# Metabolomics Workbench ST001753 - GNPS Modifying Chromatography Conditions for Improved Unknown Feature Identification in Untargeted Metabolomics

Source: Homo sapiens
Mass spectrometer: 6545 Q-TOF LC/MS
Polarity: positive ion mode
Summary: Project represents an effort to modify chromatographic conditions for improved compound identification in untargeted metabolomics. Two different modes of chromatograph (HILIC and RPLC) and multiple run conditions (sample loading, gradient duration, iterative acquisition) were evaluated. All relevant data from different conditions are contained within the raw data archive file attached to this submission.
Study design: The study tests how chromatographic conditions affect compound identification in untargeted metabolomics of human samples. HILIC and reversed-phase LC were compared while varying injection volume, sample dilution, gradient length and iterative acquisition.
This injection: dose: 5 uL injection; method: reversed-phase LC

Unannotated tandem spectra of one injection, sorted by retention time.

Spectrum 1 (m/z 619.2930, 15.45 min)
73.0299 75
200.9505 151
278.9974 238
280.2588 151
307.0265 287
336.9680 64
353.0281 314
517.2578 156
546.2778 104
560.2325 69
563.2589 92
563.7784 54
573.2861 131
574.2958 173
587.2545 64
601.5165 65
602.5756 46
619.2963 999

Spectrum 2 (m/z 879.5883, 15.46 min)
86.0961 46
628.5405 49
752.5253 82
810.6007 73
811.5998 999
812.5997 77
879.5866 573

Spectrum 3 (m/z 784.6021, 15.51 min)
184.0728 999
725.5573 47

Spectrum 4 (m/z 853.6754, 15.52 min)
64.9780 102
146.9812 71
259.2022 79
446.8984 83
494.3762 55
670.6069 107
726.4704 82
777.5354 113
785.5753 61
794.5044 69
821.6259 66
830.6066 91
831.5880 54
833.6526 70
835.6465 58
836.6168 249
837.6099 104
853.6835 999

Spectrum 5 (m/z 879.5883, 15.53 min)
423.8515 73
752.5179 74
811.6014 999
812.6055 119
812.6500 55
820.5511 71
834.0786 45
871.6301 52
879.5895 384

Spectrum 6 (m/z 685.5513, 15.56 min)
81.0686 28
147.1160 17
184.0722 27
197.0446 18
213.1673 26
259.2298 27
262.9124 25
317.2060 73
339.2846 44
369.3529 38
383.3283 34
429.0865 30
438.7623 35
552.2925 17
594.7649 32
617.5125 176
618.5225 16
685.5523 999

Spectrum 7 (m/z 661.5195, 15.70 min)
55.0558 21
173.1313 41
184.0728 31
230.1600 35
269.2187 25
271.2423 36
277.2485 29
289.2520 66
313.2732 38
315.2641 35
339.2886 65
379.2606 43
383.2928 25
521.4537 22
561.4700 21
627.5343 51
644.5794 29
661.5154 999

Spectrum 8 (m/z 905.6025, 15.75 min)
86.0963 146
261.2221 68
268.2693 139
286.9898 73
299.0464 81
319.2578 95
627.5289 161
628.5364 993
629.5481 152
645.5974 67
654.5453 79
777.5209 83
778.5480 52
807.5502 70
837.6171 999
838.6122 118
864.5963 72
905.6102 364

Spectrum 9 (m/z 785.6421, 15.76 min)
64.9760 41
184.0733 999
785.6490 220

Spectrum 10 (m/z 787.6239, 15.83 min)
184.0730 999
185.0748 88

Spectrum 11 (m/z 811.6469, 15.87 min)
86.0617 59
184.0726 999
185.0721 43
752.5360 45
752.5787 55
811.6572 436

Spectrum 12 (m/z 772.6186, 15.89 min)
184.0720 999
476.1989 44
690.6858 46
713.5426 67
772.6102 660

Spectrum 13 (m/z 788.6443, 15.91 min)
184.0726 999
185.0754 122

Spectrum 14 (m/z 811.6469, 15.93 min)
184.0721 999
185.0750 54
752.5190 49
811.6561 643

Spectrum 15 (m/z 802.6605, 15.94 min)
87.0964 44
184.0725 999
185.0751 312
186.0772 151
802.6581 703

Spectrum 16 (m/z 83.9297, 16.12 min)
51.9409 999
55.9457 273
68.0494 54

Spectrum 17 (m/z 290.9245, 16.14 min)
74.0596 286
82.9567 473
84.9376 182
112.9680 999
114.9838 524
152.8710 424
154.8885 229
164.8702 165
165.8745 227
168.8652 802
168.9015 161
180.8665 778
182.8836 464
184.8989 637
198.8763 395
214.9087 339
228.7881 228
242.2509 161

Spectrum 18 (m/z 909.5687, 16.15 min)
86.0946 303
87.0982 165
91.0496 169
282.9878 216
283.0194 999
305.9778 308
559.2574 255
566.2957 221
624.3568 320
627.5292 234
649.5144 253
671.3846 197
780.5505 214
835.6671 535
836.6740 192
850.5150 210
863.1095 468
863.6135 549

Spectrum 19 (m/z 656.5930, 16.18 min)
46.0642 49
138.0529 182
184.0716 43
226.9543 69
276.1127 163
276.1423 79
278.9933 150
299.0206 57
306.8897 40
385.9601 286
441.2957 132
528.7737 132
555.3115 124
561.9776 21
590.1968 93
617.6466 331
639.2968 145
656.5854 999

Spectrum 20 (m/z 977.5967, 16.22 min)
648.2935 86
693.3620 69
696.0694 54
776.5809 44
848.6313 52
886.6142 99
896.9224 41
931.0977 45
931.5850 999
932.0117 44
932.5858 140
955.5803 70
962.0916 45
969.0645 62
977.5908 710

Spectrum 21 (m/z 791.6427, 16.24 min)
86.0595 88
90.9752 72
184.0720 999
185.0748 213
186.0761 161
226.9525 67
546.4482 54
564.4116 73
574.5093 50
602.5195 41
732.4171 92
734.6151 71
791.6360 882

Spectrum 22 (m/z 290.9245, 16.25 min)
57.0533 499
58.0640 696
82.9588 999
98.9529 519
112.9677 621
114.9829 771
115.9791 419
118.0886 337
140.8752 334
152.8720 935
170.9165 887
172.8630 403
180.8655 535
184.8966 851
214.8693 415
214.9116 484
219.1761 903
242.2455 639

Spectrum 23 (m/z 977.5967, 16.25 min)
405.1076 47
835.6659 70
837.6720 69
909.5776 51
931.5896 999
932.3823 62
932.5624 74
932.6033 127
955.0906 121
960.5524 67
977.5905 343

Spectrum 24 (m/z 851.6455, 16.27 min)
146.9760 39
162.9560 102
184.0708 254
222.0236 76
226.9501 27
414.3719 41
536.3179 59
536.8207 125
629.3773 32
710.6199 49
783.5737 145
788.6914 37
792.5687 153
809.6414 64
820.5515 28
835.6646 63
837.6870 51
851.6528 999

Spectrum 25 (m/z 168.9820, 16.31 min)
51.9398 999
52.9481 199
59.0474 96
67.0533 85
67.9357 95
68.9418 154
69.9488 210
74.9359 126
92.9662 89
93.9715 113
96.9378 652
127.0746 152
127.9525 101
138.9444 80

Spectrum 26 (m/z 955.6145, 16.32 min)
105.0407 54
187.1078 96
325.9925 62
499.2104 69
556.8102 77
572.8409 136
670.5457 117
810.4410 52
835.6823 65
854.1083 71
863.5989 53
887.6456 60
908.6040 75
909.6094 999
910.6010 279
917.0096 59
935.1995 81
940.5862 56

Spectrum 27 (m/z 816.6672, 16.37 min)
184.0730 999
185.0754 88
186.0768 43

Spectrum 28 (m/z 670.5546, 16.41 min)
64.9761 48
84.0870 61
95.0818 43
119.0860 30
137.1783 21
226.9452 26
243.2011 58
303.2282 23
369.3510 75
370.3523 24
398.7883 67
475.9213 40
495.1727 44
556.8008 39
560.0765 48
627.0052 31
653.4192 48
670.5449 999

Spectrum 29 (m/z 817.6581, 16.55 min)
46.0656 255
86.0579 66
183.8488 53
184.0727 999
185.0779 126
186.0737 202
519.4429 85
817.6502 900

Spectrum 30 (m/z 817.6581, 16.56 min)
46.0654 141
184.0735 999
185.0778 108
186.0737 203
187.0855 73
216.9414 57
226.9481 173
351.2527 140
525.3658 74
547.4753 86
561.4418 44
569.0176 79
573.4819 94
761.5265 91
770.4761 43
810.6528 67
812.5948 60
817.6539 966
